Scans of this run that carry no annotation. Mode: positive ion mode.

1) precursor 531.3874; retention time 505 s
#m/z,Intensity
105.0702,9
148.0787,6
177.1068,6
185.1035,6
199.1491,6
245.0877,5
272.1353,4
309.1872,8
349.1966,5
397.2509,6
528.4514,4
528.6696,6
531.3873,100

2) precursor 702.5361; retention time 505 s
#m/z,Intensity
109.1017,12
133.0860,32
171.1132,14
236.0272,13
265.1656,10
321.2418,10
333.1646,11
345.2424,11
376.2436,10
377.1849,10
407.2308,25
446.2838,13
465.2132,9
503.3107,16
504.3149,11
685.5025,8
699.6788,15
699.8998,20
702.5374,100

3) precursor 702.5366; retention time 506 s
#m/z,Intensity
117.0733,14
133.0893,13
219.1238,12
275.0809,8
319.1848,11
322.2517,10
343.2226,8
361.6917,13
401.2225,9
407.2408,13
431.6747,14
503.3036,29
504.3083,18
519.3321,12
680.6918,14
702.5338,100

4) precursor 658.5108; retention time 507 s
#m/z,Intensity
78.8800,17
133.0865,25
221.0474,18
413.1959,18
459.2778,44
495.1652,22
497.1579,31
510.1291,19
524.1344,25
525.1367,23
595.1651,45
596.1797,28
597.1642,28
598.1605,39
599.1650,49
600.1671,21
607.2980,16
615.4045,16
628.1411,18
655.1832,74
656.1835,41
658.5063,100

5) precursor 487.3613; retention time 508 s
#m/z,Intensity
105.0716,8
121.1002,6
158.9999,5
190.1237,6
241.1109,6
299.1099,7
316.1787,4
318.7066,6
321.1255,6
354.9341,6
368.2455,6
385.2449,9
447.2759,5
477.0029,6
485.1054,14
485.2491,5
485.3271,5
487.3597,100

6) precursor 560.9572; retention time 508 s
#m/z,Intensity
144.0741,7
149.0560,28
163.0417,24
177.0538,9
179.0344,60
180.0368,14
187.0675,10
199.0711,8
209.0567,8
227.0703,17
229.0812,10
237.0896,9
241.0871,20
307.2162,7
329.1100,7
383.3375,9
389.0739,10
427.0466,7
461.0219,9
463.0129,8
558.9618,55
560.9608,100

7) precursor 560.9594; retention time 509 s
#m/z,Intensity
113.0173,8
117.0702,6
122.9788,7
148.9929,6
149.0590,23
163.0403,21
165.0535,7
179.0338,100
180.0363,9
186.0665,6
187.0701,8
189.0545,8
199.0736,6
200.0808,8
227.0714,17
233.0923,6
241.0876,15
389.0667,8
461.0298,7
542.9454,8
558.9597,43
560.9576,81

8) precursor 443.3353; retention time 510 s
#m/z,Intensity
120.0791,12
142.0805,8
166.0827,8
209.1305,8
290.2066,9
316.6752,10
322.3417,8
343.2349,6
440.3330,8
441.3180,11
443.3349,100

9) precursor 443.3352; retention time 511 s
#m/z,Intensity
103.0560,4
105.0698,4
147.0300,5
167.1044,5
177.1648,5
187.1488,4
191.1777,4
195.1172,4
213.1242,5
250.0238,5
261.1377,6
280.3114,3
293.1402,4
324.7011,3
330.3102,5
425.2714,3
440.3277,8
441.2860,7
441.3405,4
443.3342,100

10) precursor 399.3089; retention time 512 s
#m/z,Intensity
91.0541,9
105.0736,8
115.0848,7
135.0012,7
145.0962,6
149.0166,8
154.1586,8
185.0931,7
201.1665,5
274.1721,8
300.2861,6
309.1763,6
310.1828,8
313.1707,10
318.1848,8
393.1953,6
397.2223,5
397.3865,7
399.3079,100

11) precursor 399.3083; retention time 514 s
#m/z,Intensity
107.0872,7
133.0875,7
135.1178,12
137.0993,6
221.1556,5
285.1032,6
302.2192,9
361.3473,6
367.2859,6
369.8118,7
383.2889,9
397.2148,11
399.3078,100

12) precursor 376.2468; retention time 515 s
#m/z,Intensity
107.0831,7
108.0910,6
117.9572,10
122.0580,6
146.0646,7
149.1331,12
150.9847,7
151.0966,6
151.1703,6
154.9720,7
166.9975,6
176.9704,10
177.0510,7
178.9653,7
195.1235,22
256.1649,7
278.0152,8
287.2383,6
291.1638,6
309.1770,6
313.1685,9
376.2443,100

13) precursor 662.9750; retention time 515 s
#m/z,Intensity
187.0648,7
193.1001,7
228.0484,14
233.0755,8
286.0880,7
300.0272,8
301.0093,8
306.0360,9
312.0384,7
376.2505,11
377.2455,9
388.0315,11
390.0266,10
392.0251,9
501.9534,9
523.0250,11
559.0122,8
594.9800,10
624.9966,9
659.9843,8
660.9790,66
662.9727,100

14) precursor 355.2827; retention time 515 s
#m/z,Intensity
136.1073,11
155.1063,6
165.0923,12
182.1121,5
183.1022,6
200.1297,10
253.2069,7
275.2029,5
279.1571,7
313.1680,5
317.2057,6
332.1920,5
333.1973,7
337.2792,7
353.1452,12
353.3563,6
355.2819,100

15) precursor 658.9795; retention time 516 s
#m/z,Intensity
126.0132,16
141.0724,22
181.0400,17
191.0877,25
192.0860,17
228.0495,25
246.0553,22
251.0784,22
261.0349,18
285.1035,20
313.2727,21
353.2125,17
361.2301,22
388.0354,29
397.0167,21
425.0107,20
449.0874,17
531.9390,17
535.3019,17
594.9882,21
657.4371,19
658.9792,100

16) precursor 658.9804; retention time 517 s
#m/z,Intensity
220.0518,15
225.0449,16
226.0267,17
227.0641,21
243.0725,18
246.0554,14
273.9776,14
278.0395,14
285.0982,14
317.0246,17
321.2393,15
342.0109,14
424.0153,15
431.0673,16
459.9904,20
485.0519,19
487.0556,18
514.9581,14
523.0355,18
642.5078,14
657.4171,18
658.9805,100

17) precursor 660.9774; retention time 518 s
#m/z,Intensity
131.0887,6
134.9790,6
143.0041,6
172.9598,5
191.0847,12
228.0511,7
242.0632,6
263.0348,6
266.0679,7
288.0861,7
299.9992,6
316.0813,7
377.2298,6
388.0308,11
406.0480,6
426.0056,7
444.0059,9
451.0744,7
459.9903,6
658.9040,8
658.9775,26
660.9742,100

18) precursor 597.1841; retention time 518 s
#m/z,Intensity
169.0949,10
415.3553,10
470.1227,14
481.1357,15
482.1377,14
483.1482,12
484.1537,12
495.1486,28
496.1624,17
497.1138,15
497.1633,20
498.1659,12
499.1590,17
500.1741,11
551.1738,17
569.1386,10
569.1857,32
570.1440,11
570.1987,13
571.1871,19
573.1983,10
597.1828,100

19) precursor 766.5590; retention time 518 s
#m/z,Intensity
119.0830,9
204.0955,11
239.0491,9
321.2432,6
365.1855,6
365.2501,8
376.2531,10
398.2022,8
425.2168,13
467.3319,5
501.3909,5
519.2272,8
588.9875,8
749.4026,9
764.5529,9
766.5566,100

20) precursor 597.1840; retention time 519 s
#m/z,Intensity
343.2208,7
468.1301,16
469.1259,10
481.1300,8
482.1474,10
495.1493,15
497.1579,13
498.1586,10
499.1618,15
500.1741,10
510.1776,9
511.1775,9
551.1721,8
553.1652,15
554.1722,12
555.1750,8
568.1402,11
569.1870,23
570.1850,8
571.1837,15
573.1818,8
597.1849,100

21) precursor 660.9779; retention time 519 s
#m/z,Intensity
134.9765,15
191.0623,8
191.0852,13
228.0495,12
229.0480,9
263.0392,12
270.0575,9
277.0520,9
282.0314,8
299.9994,8
316.0762,11
352.0552,9
424.0100,8
442.0229,11
444.0132,8
487.0440,10
497.9733,9
517.9517,8
630.9588,8
658.5075,10
658.9751,49
660.9734,100

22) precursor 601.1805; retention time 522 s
#m/z,Intensity
133.0980,13
440.7339,10
468.1318,10
469.1163,15
470.1317,14
483.1358,11
486.1488,12
498.1609,19
499.1567,35
500.1592,13
501.1592,21
553.1777,12
570.1968,11
571.1870,25
572.1906,12
573.1798,22
597.1837,11
598.1804,38
598.2675,21
599.1827,100
599.4470,89
601.1774,62

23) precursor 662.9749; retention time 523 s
#m/z,Intensity
154.0805,6
200.0552,8
225.0630,8
227.0588,7
227.1341,7
228.0778,8
244.0022,7
246.0530,8
251.0815,8
264.0252,9
265.0367,8
297.0838,6
302.0377,9
313.2832,7
426.0050,6
459.9778,8
479.9959,6
624.9983,7
636.9544,10
658.9779,8
660.9742,100
662.9726,82

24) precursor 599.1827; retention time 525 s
#m/z,Intensity
468.1277,16
469.1211,14
482.1436,11
495.1532,11
496.1557,10
497.1569,19
498.1615,14
499.1586,16
500.1614,10
551.1765,15
553.2800,25
554.2879,10
568.1454,15
569.1868,27
570.1534,10
570.1910,10
571.1834,22
572.1448,10
573.1852,14
597.1833,100
597.2708,29
599.1816,45

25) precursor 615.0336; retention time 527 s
#m/z,Intensity
131.0865,8
173.1273,11
203.1344,8
208.0470,9
303.0472,10
305.0429,10
311.2566,11
331.2180,10
341.1802,8
394.0600,10
428.0338,11
486.0979,9
487.0918,15
523.0621,8
569.1595,8
577.0535,14
579.0560,11
580.0465,8
612.0257,9
612.2852,8
613.0341,100
615.0326,44

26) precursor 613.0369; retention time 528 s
#m/z,Intensity
149.1321,10
157.0996,10
158.1062,10
193.1109,13
230.0571,9
341.1790,13
392.0580,9
394.0587,13
428.0441,9
521.0715,11
525.0802,9
526.0570,8
551.2625,15
561.0506,8
575.0595,10
577.0576,18
579.0532,20
581.0432,9
611.0374,33
611.2834,11
611.4044,11
613.0342,100

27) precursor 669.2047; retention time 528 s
#m/z,Intensity
136.9727,12
138.9694,9
152.0154,10
167.0813,9
228.0443,15
229.0506,10
285.0450,10
304.0192,11
370.0743,12
388.2614,9
495.1484,10
501.9523,9
522.1382,11
595.1665,31
597.1636,25
598.1597,10
599.1639,15
630.9860,10
665.9689,44
666.9673,100
667.3998,13
669.2045,44

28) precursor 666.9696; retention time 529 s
#m/z,Intensity
155.0830,5
228.0533,4
229.0544,5
242.0659,4
265.0312,4
266.0259,4
301.0187,4
303.0052,3
309.0631,4
341.1751,4
352.0495,3
388.0324,4
499.9673,3
591.0260,4
595.1663,7
597.1622,5
628.9946,4
634.9600,5
662.9709,16
663.9739,34
664.9714,100
666.9696,39

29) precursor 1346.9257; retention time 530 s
#m/z,Intensity
503.0789,6
575.0270,5
577.0269,5
611.0042,13
613.0081,8
613.9998,8
616.9878,5
646.9809,22
647.9879,8
648.9828,28
649.9808,7
650.9754,7
680.9584,15
681.9661,6
682.9584,76
683.9587,21
684.9546,100
685.9580,29
686.9499,71
687.9526,17
688.9489,20
690.9448,7

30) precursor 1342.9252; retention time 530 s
#m/z,Intensity
539.0445,6
611.0031,10
612.0089,5
613.0056,7
614.0043,6
644.9850,20
645.9861,8
646.9825,22
647.9825,11
648.9789,18
649.9777,7
650.9797,7
680.2873,5
680.9592,39
681.9678,14
682.9589,100
683.9622,33
684.9566,67
685.9580,26
686.9520,43
687.9545,14
688.9447,13

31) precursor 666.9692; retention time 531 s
#m/z,Intensity
110.9612,10
154.0773,14
155.0827,9
158.9382,11
168.0346,11
227.0571,9
229.0587,12
244.0750,10
285.1051,10
288.1170,9
303.0099,11
317.0840,9
408.0445,10
426.0109,12
427.9936,10
495.2953,11
595.1682,10
597.1701,10
662.9752,33
663.9736,39
664.9688,100
666.9645,44

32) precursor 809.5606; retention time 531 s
#m/z,Intensity
63.0677,11
227.1148,8
322.2351,8
341.1802,6
361.1402,6
388.2505,5
447.3207,5
631.8760,8
806.5434,6
806.6208,8
809.5576,100

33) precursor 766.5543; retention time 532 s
#m/z,Intensity
119.0855,6
204.0997,10
319.2331,6
341.1915,6
434.2122,6
462.3053,5
467.3127,7
642.5849,8
709.4397,4
762.5909,5
764.5306,10
764.6265,8
766.5511,100

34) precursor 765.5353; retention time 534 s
#m/z,Intensity
194.1266,6
251.1450,5
287.1187,5
293.1315,5
301.2225,5
313.1865,4
341.1803,15
347.2550,4
382.2805,5
389.2473,4
391.7447,5
399.2590,4
465.3053,4
467.3145,5
500.4227,4
505.3210,4
619.4038,4
621.4435,3
762.6180,5
762.8942,4
765.5328,100

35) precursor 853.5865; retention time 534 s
#m/z,Intensity
219.0239,7
317.1714,8
341.1725,8
345.1725,6
365.1468,6
369.2904,5
469.2972,6
485.1081,9
485.2475,5
519.3165,6
529.2856,5
634.3383,7
849.6284,7
851.4351,5
851.6584,5
853.5856,100

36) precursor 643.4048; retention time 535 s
#m/z,Intensity
163.1104,4
176.9851,4
190.9970,4
193.0971,5
203.0479,4
229.1243,6
248.0093,5
253.0980,4
319.2185,6
325.1844,4
326.0413,4
341.1790,100
342.1839,26
343.1855,7
345.1747,4
359.1889,9
365.2598,5
463.3548,5
555.0625,4
626.9747,4
640.3960,6
641.4154,7

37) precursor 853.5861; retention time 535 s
#m/z,Intensity
185.0792,8
240.2318,8
275.0886,8
303.1584,8
325.1976,6
341.1786,10
407.2576,6
467.3367,5
473.2995,7
527.3002,5
529.2805,10
792.2923,6
849.5770,5
851.6199,6
853.5854,100

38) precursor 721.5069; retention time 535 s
#m/z,Intensity
203.1403,5
319.2184,5
325.2735,5
326.2904,5
332.2235,4
341.1736,17
407.2598,4
417.2641,4
421.2925,5
423.2431,4
464.3104,4
513.9711,5
688.8474,6
718.4828,7
718.5748,4
719.3846,8
721.5063,100

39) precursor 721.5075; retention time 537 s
#m/z,Intensity
149.0945,5
297.0741,5
326.2147,3
335.2524,4
361.2382,5
371.0679,5
379.2845,5
396.2804,3
405.2505,5
424.2819,6
440.2466,4
633.4319,5
703.4456,6
717.5706,3
721.5065,100

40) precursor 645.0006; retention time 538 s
#m/z,Intensity
194.1029,20
265.0550,18
301.0274,23
317.0529,24
318.0911,24
335.1845,19
341.1752,39
342.1819,20
347.1914,18
363.2217,18
446.0260,21
464.0077,18
555.0335,26
557.0179,22
575.0410,18
577.0483,20
595.0132,18
609.0217,32
611.0179,67
613.0193,30
643.4201,23
645.0023,100

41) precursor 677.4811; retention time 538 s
#m/z,Intensity
164.1510,5
229.0716,4
265.1589,5
331.2276,4
335.1869,4
338.2720,4
347.2535,9
365.2334,6
365.2638,7
391.2450,5
525.0706,4
591.4100,4
602.9641,7
638.9871,4
643.4149,5
673.5253,4
674.3505,5
674.4506,9
674.9814,10
675.4000,8
677.4820,100

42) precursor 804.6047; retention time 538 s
#m/z,Intensity
133.0863,14
204.0910,12
263.0903,19
298.1274,19
317.1793,16
325.1120,18
335.1924,12
788.5768,17
802.5736,44
804.6033,100

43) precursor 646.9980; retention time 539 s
#m/z,Intensity
194.1091,5
281.0853,6
303.0372,4
335.2545,4
390.0534,4
394.0348,4
428.0218,4
430.0258,4
445.9709,4
464.0058,5
557.0298,11
591.0038,7
593.0072,7
609.0229,8
611.0219,9
612.0237,8
613.0187,13
615.0109,4
644.6479,5
644.9980,35
645.4667,4
646.9982,100

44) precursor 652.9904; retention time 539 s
#m/z,Intensity
133.0852,11
165.0848,9
236.1475,9
265.1684,7
317.1748,8
335.1931,8
392.2568,10
430.0266,7
459.2791,18
460.2864,9
475.0880,8
595.0007,7
596.9926,7
614.0355,10
615.0162,15
617.3771,7
648.9987,14
649.9977,41
650.4064,7
650.9927,100
651.4742,7
652.9938,49

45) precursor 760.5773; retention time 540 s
#m/z,Intensity
133.0830,19
236.1526,13
301.2545,9
309.9869,12
365.1685,12
377.1647,12
387.3228,9
404.3420,13
414.2964,13
421.3069,10
427.1089,16
433.3401,17
444.3113,17
480.2578,14
500.3817,9
517.7879,12
547.3349,22
548.3114,13
757.4832,14
758.4578,12
759.0330,8
760.5804,100

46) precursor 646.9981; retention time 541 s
#m/z,Intensity
254.0662,5
265.0535,5
268.0824,6
317.1740,6
390.0465,7
402.0737,5
408.0555,5
428.0133,6
464.0066,5
497.9679,6
557.0370,7
559.0222,12
591.0089,6
593.0109,7
595.0006,5
609.0182,9
611.0200,22
612.0262,5
613.0208,11
614.0239,7
644.9988,41
646.9977,100

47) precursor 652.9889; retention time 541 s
#m/z,Intensity
133.0899,8
236.0578,6
318.0929,6
325.2122,6
392.0514,6
392.2678,8
431.0230,6
459.2788,15
475.0940,6
502.9771,6
559.0293,6
597.0333,6
614.0201,9
615.0110,17
616.0044,8
617.0092,9
618.9731,6
648.9990,14
649.9996,39
650.4453,6
650.9911,100
652.9901,46

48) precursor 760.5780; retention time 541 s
#m/z,Intensity
133.0874,26
160.8248,26
177.1080,18
304.1912,27
310.2566,23
441.2787,19
464.8157,26
495.3589,35
500.3945,44
654.8070,26
731.0395,23
757.5306,21
760.5751,100

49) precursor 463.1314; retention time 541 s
#m/z,Intensity
149.0456,20
167.0545,15
207.0312,37
223.0636,86
224.0631,24
225.0433,75
226.0430,15
227.0371,15
265.0160,10
281.0501,39
282.0526,10
283.0447,13
284.0349,10
297.0836,36
299.0629,100
300.0629,25
301.0603,23
355.0709,27
356.0724,12
371.1020,13
429.0854,12
461.3119,11

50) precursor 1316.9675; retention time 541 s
#m/z,Intensity
487.0964,17
523.0801,29
561.0529,18
595.0258,27
597.0239,33
599.0214,32
631.0065,19
631.9998,15
633.0004,43
634.0082,23
634.9978,45
636.0005,18
636.9913,34
666.9749,35
667.9867,29
668.9772,100
669.9832,35
670.9731,100
671.9744,25
672.9717,52
673.9786,21
674.9666,31

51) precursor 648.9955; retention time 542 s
#m/z,Intensity
227.0640,5
265.0536,13
390.0470,6
428.0257,6
462.0043,5
499.9760,5
503.0890,6
555.0396,7
557.0306,11
559.0308,8
593.0114,10
595.0042,12
611.0204,14
612.0229,11
613.0155,19
615.0120,5
630.9799,6
645.0051,7
646.0042,9
646.9967,100
647.4340,9
648.9942,100

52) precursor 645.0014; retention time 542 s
#m/z,Intensity
134.9729,7
152.0136,9
228.0461,7
230.0751,8
265.0564,11
268.0795,7
318.0974,12
390.0491,9
406.2520,8
464.0059,10
483.0814,13
499.9764,9
556.0508,8
557.0303,24
559.0254,9
573.0421,10
591.0104,9
593.0137,14
609.0242,26
611.0222,39
613.0197,22
644.9985,100

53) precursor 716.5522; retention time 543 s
#m/z,Intensity
133.0848,45
177.1201,15
282.1094,15
317.1750,18
409.2415,14
474.3759,11
488.1132,16
503.3012,15
569.4498,10
590.3866,15
650.4815,10
713.4198,15
714.1319,11
714.4051,20
716.5562,100

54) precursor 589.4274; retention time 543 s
#m/z,Intensity
107.0914,6
123.0858,6
161.0545,6
267.1682,4
282.1562,6
300.1523,7
303.1910,5
317.1830,5
332.2545,8
334.2748,5
335.1890,16
336.1967,5
380.3166,6
409.3481,4
458.1953,10
485.1990,5
487.2156,7
512.1467,6
518.3007,6
555.3531,5
586.4420,5
589.4283,100

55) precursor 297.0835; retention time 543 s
#m/z,Intensity
109.1000,11
138.1374,13
151.1484,12
190.9994,14
207.0295,21
210.2594,13
225.0406,45
226.0409,25
229.0777,12
248.9906,24
249.9874,23
251.1151,11
257.2642,12
265.0175,59
266.0150,17
266.9992,42
280.2370,15
281.0507,100
282.0511,27
283.0322,80
284.0325,40
295.1519,13

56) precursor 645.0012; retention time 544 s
#m/z,Intensity
108.9606,7
141.0722,8
195.0529,8
252.1446,9
266.0582,11
268.0191,9
391.0532,9
428.0168,7
464.0061,7
485.0802,9
555.0378,11
557.0373,11
591.0140,10
592.0170,7
593.0096,7
609.0185,21
610.0279,10
611.0175,29
612.0205,9
613.0197,12
626.9928,7
644.9996,100

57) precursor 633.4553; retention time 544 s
#m/z,Intensity
128.0732,3
154.0869,4
169.1001,5
188.1216,3
205.1604,3
317.1690,3
333.2698,3
367.0136,3
392.0707,5
403.1866,3
420.6797,3
494.2965,3
561.0266,4
597.0073,6
598.9955,4
600.0148,3
614.4861,4
630.9820,3
631.3653,3
631.4255,4
631.5051,3
633.4530,100

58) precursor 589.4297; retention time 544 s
#m/z,Intensity
317.1840,6
318.1770,5
323.2530,4
335.1879,5
336.1935,6
363.1741,3
409.3401,6
410.3517,4
423.7242,5
455.3068,5
515.2200,6
517.1403,5
530.3557,4
582.2903,5
587.4360,5
589.4293,100

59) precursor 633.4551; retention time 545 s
#m/z,Intensity
99.0011,5
129.0709,5
137.0922,7
177.1053,5
179.0385,5
197.1154,5
200.1464,4
248.0339,4
265.0609,5
266.0691,7
390.0517,10
428.0219,5
437.1918,5
551.9575,5
580.9808,5
599.0025,6
600.9944,4
614.4817,4
616.4102,5
630.9807,7
631.4891,5
633.4553,100

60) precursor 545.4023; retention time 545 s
#m/z,Intensity
166.0903,8
169.1104,8
317.1728,12
423.1430,8
486.0976,10
501.0816,11
543.3389,10
545.4015,100

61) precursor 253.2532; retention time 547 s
#m/z,Intensity
104.1117,52
123.0835,54
171.1323,41
192.9227,43
217.1947,58
219.2132,100
235.2062,87
237.2251,39
251.2362,50
253.2566,89

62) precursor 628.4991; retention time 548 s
#m/z,Intensity
133.0864,63
143.0858,47
144.0654,57
156.0882,36
157.0986,34
191.0840,37
265.0520,40
267.0500,33
354.0787,31
415.2531,69
416.2544,39
433.0888,31
462.0046,34
469.0670,32
505.0388,51
541.0178,39
595.0093,34
613.4765,34
614.4833,36
625.2947,65
626.2937,47
628.4997,100

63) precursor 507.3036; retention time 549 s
#m/z,Intensity
95.0842,6
97.0284,8
143.0876,4
164.9921,9
176.9889,3
184.1143,4
194.9985,16
196.0055,3
212.1237,5
219.2139,10
235.0014,5
237.0109,9
237.2195,32
237.2815,3
255.2327,13
465.3470,5
473.4353,7
474.4348,4
491.4430,8
505.3236,8
505.3953,6
507.3028,100

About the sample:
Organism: Cyanobacteria
Mass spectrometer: maXis
Preparation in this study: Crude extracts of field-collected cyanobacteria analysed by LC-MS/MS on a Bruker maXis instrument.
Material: field-collected marine cyanobacteria crude extract
Method: maXis LC-MS/MS
Project: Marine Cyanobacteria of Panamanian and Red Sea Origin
